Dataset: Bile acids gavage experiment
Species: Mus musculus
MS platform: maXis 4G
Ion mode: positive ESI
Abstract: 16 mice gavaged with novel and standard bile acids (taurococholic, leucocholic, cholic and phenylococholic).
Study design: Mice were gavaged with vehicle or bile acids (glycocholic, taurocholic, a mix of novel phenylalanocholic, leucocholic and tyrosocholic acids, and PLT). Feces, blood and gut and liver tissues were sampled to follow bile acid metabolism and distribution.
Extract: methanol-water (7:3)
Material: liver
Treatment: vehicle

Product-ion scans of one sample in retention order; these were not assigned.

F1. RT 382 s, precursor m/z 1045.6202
#Ion m/z, I(rel) %
104.1077, 5
184.0725, 84
520.3372, 100
521.3449, 23
522.3433, 5
542.3190, 20
543.3221, 10
544.3363, 78
545.3392, 18
546.3466, 8
548.2708, 11
566.3217, 6
568.3431, 15
569.3446, 6

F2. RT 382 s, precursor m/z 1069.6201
#Ion m/z, I(rel) %
104.1083, 5
184.0724, 100
185.0749, 6
520.3410, 5
542.3206, 29
543.3224, 9
544.3355, 64
545.3404, 17
548.2748, 8
566.3196, 16
567.3185, 5
568.3375, 66
569.3406, 25
570.3422, 6

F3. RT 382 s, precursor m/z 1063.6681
#Ion m/z, I(rel) %
104.1066, 20
184.0722, 64
520.3348, 79
521.3424, 26
542.3189, 100
543.3235, 25
544.3397, 64
545.3314, 14
548.2789, 11
566.3194, 24
568.3369, 12
590.3243, 12
1061.6641, 10
1063.6711, 19

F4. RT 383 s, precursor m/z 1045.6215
#Ion m/z, I(rel) %
104.1082, 4
184.0733, 9
520.3388, 100
521.3417, 31
522.3450, 6
542.3199, 12
544.3384, 16

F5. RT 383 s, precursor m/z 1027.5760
#Ion m/z, I(rel) %
184.0722, 8
361.2737, 25
385.2724, 26
484.2842, 9
502.2927, 79
503.2927, 21
508.2799, 13
520.3410, 24
521.3420, 41
522.3469, 25
524.2750, 14
526.2908, 100
527.2953, 39
528.2936, 8

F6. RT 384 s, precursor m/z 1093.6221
#Ion m/z, I(rel) %
104.1069, 12
184.0726, 15
520.3382, 22
521.3409, 17
544.3380, 32
545.3411, 26
546.3440, 14
566.3189, 14
568.3378, 100
569.3422, 53
570.3459, 13
590.3186, 9
1088.6766, 10
1089.6803, 15

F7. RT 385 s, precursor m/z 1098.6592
#Ion m/z, I(rel) %
520.3377, 22
542.3165, 27
543.3223, 9
544.3342, 48
545.3401, 22
566.3182, 53
567.3171, 11
568.3367, 100
569.3411, 85
570.3414, 33
590.3238, 29
1063.6534, 9
1085.6412, 16
1087.6804, 21

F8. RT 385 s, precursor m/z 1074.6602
#Ion m/z, I(rel) %
104.1075, 6
520.3407, 17
526.2806, 7
542.3110, 14
543.3280, 9
544.3362, 94
545.3411, 100
546.3408, 35
566.3217, 13
568.3379, 53
569.3422, 52
570.3488, 10
590.3265, 10
1063.6726, 8

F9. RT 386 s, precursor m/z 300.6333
#Ion m/z, I(rel) %
104.1114, 10
105.0731, 9
142.9858, 10
153.0217, 10
157.0152, 23
166.9970, 26
169.0135, 11
178.9752, 11
183.0186, 11
184.0730, 100
186.0748, 10
191.0330, 12
240.0996, 14
270.9646, 11

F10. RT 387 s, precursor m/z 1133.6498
#Ion m/z, I(rel) %
104.1078, 57
184.0723, 11
507.2462, 7
508.2542, 5
520.3396, 8
531.2500, 11
544.3388, 9
566.3201, 77
567.3226, 25
568.3387, 100
569.3422, 21
590.3195, 85
591.3253, 24
1133.6543, 18

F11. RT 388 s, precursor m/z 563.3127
#Ion m/z, I(rel) %
104.1084, 45
146.9822, 6
184.0726, 16
507.2473, 100
508.2498, 9

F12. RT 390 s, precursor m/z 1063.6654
#Ion m/z, I(rel) %
104.1076, 12
184.0732, 78
496.3391, 71
497.3337, 18
518.3198, 100
519.3250, 12
520.3391, 30
521.3340, 11
542.3317, 10
566.3275, 24
568.3428, 17
569.3484, 9
1061.6483, 12
1063.6604, 12
